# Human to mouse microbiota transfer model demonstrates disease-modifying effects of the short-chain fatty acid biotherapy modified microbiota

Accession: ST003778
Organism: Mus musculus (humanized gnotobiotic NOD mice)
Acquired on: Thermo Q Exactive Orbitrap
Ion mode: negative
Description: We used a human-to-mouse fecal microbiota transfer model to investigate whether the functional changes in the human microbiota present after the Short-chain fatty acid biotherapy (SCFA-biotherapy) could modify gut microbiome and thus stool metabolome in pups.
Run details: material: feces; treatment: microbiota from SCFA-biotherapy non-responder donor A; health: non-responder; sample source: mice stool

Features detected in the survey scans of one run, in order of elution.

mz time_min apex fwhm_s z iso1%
299.076 5.64 6.1e5 63 - -
357.214 5.64 4.9e5 11 - -
341.197 5.64 4.8e5 30 - -
305.087 5.64 4.5e5 45 - -
271.191 5.64 3.8e5 4 - -
315.182 5.66 5.2e5 21 - -
237.060 5.66 4.9e5 15 - -
172.111 5.66 4.9e5 8 - -
387.155 5.66 4.7e5 12 - -
385.113 5.66 4.3e5 42 - -
316.187 5.66 4.2e5 9 - -
308.077 5.66 4.2e5 51 - -
116.050 5.66 4.1e5 34 - -
157.087 5.66 4.0e5 14 - -
227.139 5.69 4.4e5 44 - -
349.201 5.70 4.7e5 48 - -
219.175 5.70 4.7e5 24 - -
358.123 5.70 4.5e5 26 - -
229.108 5.70 3.8e5 18 - -
354.119 5.72 5.2e5 61 - -
211.081 5.72 4.0e5 36 - -
141.056 5.72 3.7e5 21 - -
193.017 5.73 4.4e5 12 - -
284.077 5.73 3.7e5 22 - -
255.018 5.75 4.0e5 14 - -
365.136 5.75 3.9e5 18 - -
279.099 5.76 3.8e5 14 - -
309.062 5.76 3.7e5 15 - -
256.118 5.78 1.9e6 105 - -
240.124 5.84 3.6e5 21 - -
314.111 5.84 3.4e5 11 - -
258.098 5.87 3.5e5 56 - -
314.136 5.88 3.6e5 13 - -
323.126 5.88 3.4e5 11 - -
171.066 5.90 4.6e5 105 - -
310.129 5.91 3.7e5 27 - -
429.201 5.93 3.5e5 29 - -
305.125 5.96 5.3e5 6 - -
263.140 5.96 4.5e5 15 - -
314.068 5.96 3.9e5 25 - -
261.127 5.97 7.0e5 12 - -
283.095 5.97 4.0e5 21 - -
349.139 5.99 1.2e6 11 - -
115.076 5.99 1.0e6 7 - -
203.129 5.99 8.3e5 16 - -
324.157 5.99 5.9e5 11 - -
330.203 5.99 5.5e5 13 - -
285.112 5.99 4.8e5 15 - -
370.095 5.99 3.6e5 8 - -
365.233 5.99 3.4e5 35 - -
229.156 6.00 2.9e6 7 1 13
248.093 6.00 1.8e6 6 - -
300.192 6.00 1.1e6 6 - -
345.228 6.00 1.0e6 9 - -
225.113 6.00 8.3e5 8 - -
271.192 6.00 7.0e5 4 - -
381.192 6.00 6.5e5 10 - -
387.155 6.00 5.9e5 10 - -
364.187 6.00 4.3e5 14 - -
350.172 6.00 4.2e5 11 - -
385.223 6.00 4.2e5 8 - -
315.098 6.00 4.2e5 10 - -
327.181 6.00 4.2e5 5 - -
343.151 6.00 4.1e5 17 - -
284.077 6.00 4.0e5 47 - -
255.135 6.00 3.6e5 9 - -
295.130 6.02 1.8e6 8 - -
423.275 6.02 1.6e6 12 1 26
303.090 6.02 1.4e6 7 - -
353.172 6.02 1.4e6 10 - -
297.146 6.02 1.4e6 6 - -
359.208 6.02 1.1e6 8 - -
195.030 6.02 1.1e6 20 - -
194.078 6.02 9.0e5 4 - -
196.094 6.02 8.4e5 5 - -
366.119 6.02 7.5e5 49 - -
314.123 6.02 7.5e5 6 - -
201.113 6.02 6.9e5 9 - -
383.207 6.02 6.3e5 6 - -
216.033 6.02 5.9e5 12 - -
309.146 6.02 4.8e5 14 - -
287.128 6.02 4.6e5 33 - -
390.167 6.02 4.4e5 8 - -
335.126 6.02 4.3e5 7 - -
291.108 6.02 4.3e5 6 - -
327.135 6.02 4.3e5 6 - -
96.970 6.02 4.3e5 17 - -
390.120 6.02 3.6e5 6 - -
239.104 6.02 3.5e5 36 - -
256.065 6.03 2.4e6 7 - -
267.051 6.03 1.8e6 102 - -
381.228 6.03 1.2e6 13 1 32
399.192 6.03 1.0e6 17 - -
316.187 6.03 6.1e5 11 - -
554.283 6.03 5.6e5 14 - -
207.066 6.03 5.4e5 32 - -
393.166 6.03 5.3e5 16 - -
357.214 6.03 5.3e5 16 - -
357.191 6.03 4.3e5 16 - -
298.129 6.03 4.0e5 6 - -
258.156 6.03 3.9e5 12 - -
313.092 6.05 7.8e5 105 - -
421.160 6.05 4.7e5 28 - -
396.129 6.05 3.8e5 66 - -
342.117 6.05 3.8e5 18 - -
112.985 6.06 3.0e6 18 - -
198.077 6.06 1.2e6 95 - -
215.140 6.06 9.0e5 7 - -
193.050 6.06 7.0e5 15 - -
286.093 6.06 6.7e5 124 - -
236.092 6.06 4.5e5 51 - -
285.133 6.06 4.0e5 15 - -
310.129 6.06 3.7e5 14 - -
283.118 6.06 3.6e5 19 - -
379.123 6.06 3.5e5 35 - -
241.072 6.08 1.9e6 114 - -
343.103 6.08 1.8e6 92 - -
285.062 6.08 1.4e6 20 - -
208.061 6.08 1.1e6 11 - -
393.082 6.08 1.0e6 49 - -
327.107 6.08 7.1e5 39 - -
243.051 6.08 6.6e5 12 - -
184.098 6.08 4.7e5 9 - -
247.082 6.08 4.6e5 57 - -
231.087 6.08 4.6e5 44 - -
365.135 6.08 4.1e5 19 - -
237.060 6.08 4.0e5 18 - -
344.112 6.08 3.9e5 8 - -
340.140 6.08 3.8e5 46 - -
151.076 6.08 3.8e5 16 - -
203.093 6.08 3.6e5 33 - -
221.082 6.08 3.4e5 16 - -
201.124 6.09 3.0e6 99 - -
231.135 6.09 1.7e6 88 - -
189.077 6.09 1.4e6 71 - -
259.082 6.09 1.1e6 86 - -
135.045 6.09 8.0e5 80 - -
123.045 6.09 7.5e5 85 - -
312.108 6.09 6.3e5 74 - -
298.093 6.09 5.0e5 55 - -
250.108 6.09 5.0e5 17 - -
155.035 6.09 4.2e5 55 - -
383.098 6.09 3.9e5 76 - -
240.060 6.11 9.2e5 75 - -
347.135 6.11 6.0e5 13 - -
150.020 6.11 4.2e5 30 - -
238.044 6.11 4.1e5 17 - -
243.160 6.11 4.1e5 34 - -
218.103 6.11 3.4e5 20 - -
434.145 6.12 3.8e5 13 - -
272.114 6.12 3.4e5 16 - -
149.028 6.15 1.2e6 57 - -
289.093 6.15 4.0e5 69 - -
310.092 6.17 1.5e6 99 - -
223.109 6.17 5.6e5 76 - -
258.145 6.17 4.9e5 87 - -
390.119 6.17 3.8e5 7 - -
315.124 6.18 2.0e6 57 - -
87.045 6.18 1.9e6 15 - -
369.118 6.18 3.7e5 25 - -
279.099 6.18 3.4e5 21 - -
243.124 6.20 1.1e6 68 - -
288.156 6.20 5.2e5 100 - -
137.061 6.20 4.3e5 64 - -
144.045 6.22 4.7e5 53 - -
194.046 6.23 5.8e5 67 - -
316.127 6.23 4.6e5 19 - -
121.029 6.25 1.4e6 49 - -
188.035 6.25 4.8e5 45 - -
380.133 6.26 8.6e5 41 - -
166.051 6.26 5.8e5 43 - -
138.020 6.28 4.3e5 128 - -
170.082 6.29 6.3e5 82 - -
322.144 6.29 3.5e5 13 - -
282.061 6.31 1.7e6 59 - -
380.100 6.31 4.7e5 56 - -
413.109 6.34 4.0e5 26 - -
253.050 6.35 3.7e5 75 - -
153.019 6.37 4.1e5 63 - -
242.066 6.40 1.3e6 58 - -
248.093 6.40 1.2e6 8 - -
219.175 6.40 3.6e5 86 - -
295.130 6.41 1.5e6 7 - -
343.213 6.41 1.3e6 7 1 20
349.139 6.41 9.1e5 12 - -
209.046 6.41 7.2e5 113 - -
305.125 6.41 5.6e5 5 - -
285.113 6.41 5.6e5 7 - -
387.156 6.41 5.1e5 11 - -
383.207 6.41 4.6e5 13 - -
237.059 6.41 4.2e5 6 - -
379.212 6.41 4.0e5 13 - -
327.135 6.41 3.8e5 10 - -
283.117 6.41 3.6e5 9 - -
168.067 6.41 3.5e5 61 - -
256.065 6.43 2.6e6 5 - -
254.103 6.43 2.0e6 8 - -
297.146 6.43 1.3e6 5 - -
423.275 6.43 1.0e6 10 1 25
300.193 6.43 7.4e5 6 - -
